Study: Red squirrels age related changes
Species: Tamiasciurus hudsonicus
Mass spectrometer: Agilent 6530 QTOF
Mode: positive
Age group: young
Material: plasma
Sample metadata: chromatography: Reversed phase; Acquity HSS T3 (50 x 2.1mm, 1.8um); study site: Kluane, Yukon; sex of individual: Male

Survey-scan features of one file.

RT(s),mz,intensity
1463,591.263,7.7e3
1463,815.045,6.0e3
1463,418.748,5.3e3
1463,812.553,3.4e3
1463,811.030,8.7e3
1463,361.168,7.5e3
1463,810.027,3.7e3
1465,790.553,5.5e3
1465,720.557,4.0e3
1465,740.525,6.7e3
1465,789.538,6.5e3
1465,798.528,4.0e3
1465,799.527,3.3e3
1466,799.040,2.7e3
1470,786.532,1.1e4
1470,716.523,1.0e4
1470,786.025,2.5e3
1470,651.911,2.3e3
1470,770.054,2.3e3
1470,790.543,9.5e3
1470,337.168,7.6e3
1470,407.748,6.9e3
1470,854.568,6.6e3
1470,754.575,3.9e3
1470,381.352,3.8e3
1470,408.747,3.6e3
1470,860.498,3.3e3
1470,799.033,3.0e3
1470,740.543,2.8e3
1470,798.548,2.4e3
1471,406.748,5.4e3
1471,420.259,4.2e3
1471,410.762,4.1e3
1471,769.565,3.1e3
1471,592.266,2.9e3
1471,793.040,2.3e3
1471,168.982,1.2e4
1471,84.960,1.0e4
1471,814.564,6.3e3
1471,99.969,6.3e3
1471,141.959,5.4e3
1471,806.055,5.2e3
1471,140.995,5.0e3
1471,743.603,4.7e3
1471,811.027,2.9e3
1471,797.580,2.9e3
1471,173.961,2.8e3
1471,182.971,2.4e3
1472,802.548,1.4e4
1472,145.955,6.5e3
1472,812.037,6.2e3
1472,186.981,6.0e3
1472,127.957,3.8e3
1472,807.046,2.9e3
1472,817.555,2.4e3
1472,910.521,2.3e3
1472,836.545,5.1e3
1472,361.168,5.0e3
1472,432.756,4.9e3
1472,821.587,3.4e3
1472,431.754,3.4e3
1472,101.965,2.3e3
1472,824.044,2.3e3
1473,504.345,1.2e4
1473,827.554,1.0e4
1473,821.580,3.5e3
1473,433.757,3.0e3
1473,731.589,2.4e3
1473,815.558,9.1e3
1473,790.561,6.0e3
1473,824.544,5.4e3
1473,730.575,3.2e3
1473,791.047,3.1e3
1477,796.064,2.1e3
1477,812.548,1.1e4
1477,764.524,6.3e3
1477,805.058,5.1e3
1478,617.278,6.2e3
1478,420.758,6.0e3
1478,505.349,3.7e3
1478,339.167,3.4e3
1478,421.755,3.0e3
1478,430.380,1.1e4
1478,429.374,4.3e3
1478,419.755,3.9e3
1478,433.265,3.5e3
1479,385.281,8.3e3
1479,141.959,7.5e3
1479,99.969,7.3e3
1479,842.566,6.8e3
1479,140.996,6.3e3
1479,748.532,5.9e3
1479,173.963,3.7e3
1479,868.537,3.1e3
1479,182.974,2.9e3
1479,101.965,2.7e3
1479,142.990,2.6e3
1479,414.776,2.2e3
1479,394.266,2.1e3
1479,145.954,8.2e3
1479,777.067,5.9e3
1479,127.958,4.2e3
1479,778.557,3.3e3
1479,886.515,3.0e3
1479,159.982,2.4e3
1479,116.986,2.4e3
1479,167.010,2.2e3
1480,423.770,7.1e3
1480,381.352,5.3e3
1480,478.331,5.0e3
1480,798.055,2.5e3
1480,363.183,2.2e3
1481,718.578,5.2e3
1481,819.059,4.2e3
1481,780.072,2.6e3
1481,795.045,2.5e3
1482,795.570,1.1e4
1482,718.572,4.8e3
1482,925.514,4.3e3
1482,627.535,2.8e3
1482,790.570,1.1e4
1482,789.560,1.0e4
1482,591.264,8.2e3
1482,909.545,3.8e3
1482,828.559,3.4e3
1482,817.048,2.2e3
1483,813.057,3.5e3
1483,794.053,2.3e3
1483,815.580,5.0e3
1483,829.056,2.3e3
1483,779.556,2.1e3
1484,816.583,1.0e4
1484,814.570,5.9e3
1484,436.775,3.1e3
1484,838.580,2.9e3
1485,417.769,8.1e3
1485,829.587,2.9e3
1485,643.294,2.5e3
1485,832.054,2.1e3
1485,750.543,6.2e3
1485,764.554,5.3e3
1485,386.763,4.6e3
1485,823.577,3.3e3
1485,824.560,2.5e3
1486,173.962,4.6e3
1486,776.569,3.4e3
1486,167.010,2.9e3
1486,530.363,2.8e3
1486,819.051,2.8e3
1486,832.061,2.5e3
1486,823.064,2.3e3
1486,126.984,2.2e3
1486,424.777,1.2e4
1486,145.955,8.9e3
1486,141.959,8.4e3
1486,492.346,7.0e3
1486,140.995,6.5e3
1486,337.167,5.6e3
1486,605.280,5.3e3
1486,127.957,5.3e3
1486,116.986,3.7e3
1486,101.965,3.2e3
1486,814.061,3.1e3
1486,142.988,2.7e3
1486,339.167,2.3e3
1486,415.761,2.1e3
1487,813.592,8.1e3
1487,99.970,8.0e3
1487,414.757,3.7e3
1487,182.971,3.3e3
1487,167.012,2.6e3
1487,427.268,2.4e3
1487,821.057,2.4e3
1487,174.958,2.3e3
1487,113.976,2.2e3
1487,798.057,7.4e3
1487,800.558,5.1e3
1487,700.528,4.2e3
1487,808.040,3.8e3
1487,413.760,2.8e3
1487,159.983,2.7e3
1488,730.541,3.6e3
1488,142.991,2.4e3
1489,803.557,1.2e4
1489,788.588,4.0e3
1489,433.765,3.5e3
1489,806.054,2.2e3
1489,816.568,7.4e3
1489,421.757,6.3e3
1489,506.362,5.9e3
1489,813.044,5.4e3
1489,825.555,4.3e3
1489,433.268,3.2e3
1489,886.516,2.6e3
1490,420.757,1.1e4
1490,412.770,5.8e3
1490,619.294,4.8e3
1490,796.061,4.1e3
1490,335.153,2.8e3
1490,860.616,2.5e3
